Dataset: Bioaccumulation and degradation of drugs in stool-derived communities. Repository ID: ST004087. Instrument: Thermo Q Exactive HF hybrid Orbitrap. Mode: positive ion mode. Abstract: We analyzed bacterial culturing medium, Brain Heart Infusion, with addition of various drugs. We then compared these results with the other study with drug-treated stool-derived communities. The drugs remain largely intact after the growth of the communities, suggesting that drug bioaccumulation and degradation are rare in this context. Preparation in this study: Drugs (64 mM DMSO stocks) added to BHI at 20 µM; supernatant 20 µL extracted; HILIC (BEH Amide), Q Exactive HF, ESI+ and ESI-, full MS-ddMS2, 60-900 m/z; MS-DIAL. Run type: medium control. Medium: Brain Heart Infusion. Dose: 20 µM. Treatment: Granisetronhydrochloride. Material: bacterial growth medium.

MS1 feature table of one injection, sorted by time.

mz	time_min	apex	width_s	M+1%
520.2976	2.63	8.4e5	2	-
65.2854	2.63	8.0e5	3	-
413.2393	2.63	7.8e5	4	-
152.0706	2.63	7.5e5	2	-
112.0997	2.63	7.0e5	2	-
65.2865	2.63	6.3e5	3	-
314.1347	2.63	5.6e5	2	-
148.0604	2.63	4.6e5	2	-
376.1539	2.63	4.6e5	3	-
316.6646	2.63	4.5e5	2	-
513.3030	2.63	4.5e5	3	-
272.1353	2.63	4.1e5	2	-
640.8717	2.63	3.9e5	2	-
536.2927	2.63	3.7e5	2	-
856.4411	2.63	4.8e6	2	52
303.1452	2.63	4.6e6	2	20
312.1110	2.63	2.7e6	5	16
247.1402	2.63	2.7e6	2	-
763.9127	2.63	1.6e6	3	88
506.2984	2.63	1.3e6	4	33
761.4360	2.63	1.2e6	3	83
518.2458	2.63	1.1e6	1	-
878.4228	2.63	7.9e5	2	-
256.1290	2.63	6.8e5	3	-
534.2585	2.63	6.2e5	3	-
435.2714	2.63	5.1e5	5	-
600.2673	2.63	4.9e5	2	-
253.1122	2.63	4.5e5	4	-
821.3862	2.63	4.4e5	2	-
663.3832	2.63	4.3e5	2	-
356.1930	2.63	3.8e5	2	-
626.8689	2.63	3.6e5	2	-
213.0869	2.63	3.5e5	2	-
279.1373	2.64	4.2e6	4	-
277.0852	2.64	3.9e6	2	11
578.2852	2.64	2.8e6	2	30
280.0903	2.64	1.2e6	2	-
341.1821	2.64	8.2e5	3	-
265.1218	2.64	7.2e5	2	-
280.1296	2.64	6.8e5	2	-
403.2185	2.64	6.8e5	10	-
291.1745	2.64	6.2e5	5	-
329.1456	2.64	6.0e5	4	-
848.9291	2.64	5.8e5	3	103
517.2615	2.64	5.5e5	2	-
484.3244	2.64	5.4e5	8	-
145.0973	2.64	5.2e5	3	-
535.2504	2.64	5.2e5	2	-
444.2092	2.64	4.4e5	2	-
171.1128	2.64	4.3e5	10	-
465.2010	2.64	4.3e5	6	-
331.1612	2.64	3.9e5	2	-
528.2827	2.64	3.5e5	6	-
289.1871	2.64	3.5e5	2	-
237.0903	2.65	4.4e6	2	-
504.2461	2.65	1.6e6	3	35
447.2276	2.65	1.2e6	2	26
393.2497	2.65	1.0e6	2	-
239.1502	2.65	9.5e5	4	-
171.0764	2.65	8.9e5	2	-
74.9268	2.65	7.8e5	3	-
114.1027	2.65	6.6e5	2	-
241.0818	2.65	6.1e5	2	-
466.2069	2.65	6.0e5	2	-
228.0980	2.65	5.6e5	2	-
340.1983	2.65	5.3e5	3	-
355.1612	2.65	4.8e5	3	-
320.1242	2.65	4.6e5	2	-
557.2756	2.65	4.4e5	2	-
272.1716	2.65	4.3e5	2	-
352.1513	2.65	4.1e5	3	-
220.1312	2.65	3.9e5	5	-
367.1702	2.65	3.9e5	4	-
294.1006	2.65	3.7e5	4	-
239.1026	2.65	4.3e6	3	16
282.1424	2.65	2.2e6	4	-
337.6790	2.65	2.1e6	3	-
347.1561	2.65	1.9e6	2	-
84.0812	2.65	1.4e6	4	-
194.1651	2.65	1.2e6	2	-
198.0735	2.65	1.1e6	2	-
433.1931	2.65	1.1e6	2	-
259.1288	2.65	9.1e5	8	-
216.0979	2.65	8.1e5	2	-
104.5817	2.65	7.7e5	4	-
519.3140	2.65	7.2e5	2	-
65.0394	2.65	5.7e5	2	-
400.1983	2.65	5.1e5	2	-
65.0405	2.65	4.6e5	3	-
107.0610	2.65	4.4e5	2	-
74.9282	2.65	4.1e5	2	-
126.0915	2.65	4.0e5	2	-
308.1603	2.65	3.7e5	2	-
440.2504	2.66	4.6e6	2	23
112.0759	2.66	2.4e6	2	-
158.0812	2.66	1.9e6	2	-
528.2659	2.66	1.8e6	2	39
391.2305	2.66	1.7e6	2	-
350.1380	2.66	1.4e6	2	-
310.1674	2.66	9.2e5	5	39
